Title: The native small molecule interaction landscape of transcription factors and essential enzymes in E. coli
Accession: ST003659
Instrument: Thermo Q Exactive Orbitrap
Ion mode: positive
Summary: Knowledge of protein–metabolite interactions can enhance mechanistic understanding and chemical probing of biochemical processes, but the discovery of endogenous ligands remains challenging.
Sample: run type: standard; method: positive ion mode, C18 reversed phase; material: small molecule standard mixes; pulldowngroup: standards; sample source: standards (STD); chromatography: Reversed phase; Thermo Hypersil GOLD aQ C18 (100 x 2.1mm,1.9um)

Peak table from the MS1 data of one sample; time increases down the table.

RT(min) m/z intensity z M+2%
6.96 481.461 9.8e4 - -
6.96 619.491 9.5e4 - -
6.96 337.202 8.6e4 - -
6.96 651.555 7.8e4 - -
6.96 516.320 7.6e4 - -
6.96 605.476 7.1e4 - -
6.96 367.356 7.0e4 - -
6.96 323.293 6.5e4 - -
6.96 223.206 6.2e4 - -
6.96 209.190 5.9e4 - -
6.96 335.294 5.4e4 - -
6.98 449.435 8.4e4 - -
6.99 437.435 3.3e5 1 -
6.99 577.518 2.1e5 1 -
6.99 563.503 1.3e5 - -
6.99 257.266 5.9e4 - -
6.99 253.252 5.4e4 - -
7.01 321.315 2.3e5 - -
7.01 591.497 2.1e5 - -
7.01 533.492 1.6e5 - -
7.01 397.311 1.5e5 - -
7.01 519.477 1.5e5 - -
7.01 494.350 1.1e5 - -
7.01 515.484 1.0e5 - -
7.01 537.490 9.9e4 - -
7.01 383.293 8.3e4 - -
7.01 363.325 6.5e4 - -
7.01 242.284 6.1e4 - -
7.03 219.174 3.2e5 - -
7.03 801.552 3.1e5 1 -
7.03 551.502 2.4e5 1 -
7.03 577.482 1.5e5 - -
7.03 501.466 9.3e4 - -
7.03 467.372 8.7e4 - -
7.04 369.336 2.1e5 - -
7.04 409.329 2.1e5 - -
7.04 579.588 1.3e5 - -
7.04 626.215 1.3e5 - -
7.04 658.605 1.2e5 - -
7.04 655.623 1.0e5 - -
7.04 563.466 9.1e4 - -
7.04 584.472 6.5e4 - -
7.04 267.232 6.5e4 - -
7.04 621.545 6.3e4 - -
7.04 255.159 5.6e4 - -
7.04 191.107 5.3e4 - -
7.06 507.477 1.8e5 1 -
7.06 702.513 1.7e5 1 -
7.06 707.470 1.4e5 - -
7.06 528.499 1.2e5 - -
7.06 609.544 1.1e5 - -
7.06 545.492 8.8e4 - -
7.06 589.481 8.5e4 - -
7.06 428.363 8.3e4 - -
7.06 413.325 7.8e4 - -
7.06 487.360 7.7e4 - -
7.06 439.379 7.2e4 - -
7.06 425.325 6.9e4 - -
7.06 357.317 5.7e4 - -
7.08 539.503 2.2e5 1 -
7.08 367.338 1.2e5 - -
7.08 672.621 8.3e4 - -
7.09 449.360 2.3e5 - -
7.09 455.409 2.0e5 - -
7.09 489.466 1.3e5 - -
7.09 295.263 5.5e4 - -
7.11 522.350 2.4e5 - -
7.11 787.598 2.4e5 1 -
7.11 617.512 1.6e5 1 -
7.11 309.105 1.5e5 - -
7.11 591.534 1.4e5 - -
7.11 555.306 1.2e5 - -
7.11 535.345 1.1e5 - -
7.11 508.334 1.0e5 - -
7.11 521.457 1.0e5 - -
7.11 503.444 9.4e4 - -
7.11 481.425 7.5e4 - -
7.11 337.235 7.1e4 - -
7.11 559.471 6.6e4 - -
7.13 647.422 3.1e5 1 -
7.13 427.360 2.8e5 - -
7.13 328.321 2.5e5 - -
7.13 651.381 2.1e5 - -
7.13 433.352 2.0e5 - -
7.13 671.618 1.8e5 - -
7.13 401.326 1.8e5 - -
7.13 293.245 1.4e5 - -
7.13 611.598 9.3e4 - -
7.13 667.660 8.8e4 - -
7.13 519.404 7.9e4 - -
7.13 207.138 7.9e4 - -
7.13 281.266 7.7e4 - -
7.14 657.602 2.1e5 - -
7.14 327.307 1.3e5 - -
7.14 605.513 1.0e5 - -
7.14 439.340 1.0e5 - -
7.14 443.298 8.7e4 - -
7.14 673.538 8.2e4 - -
7.14 332.322 6.8e4 - -
7.16 565.521 1.8e5 1 -
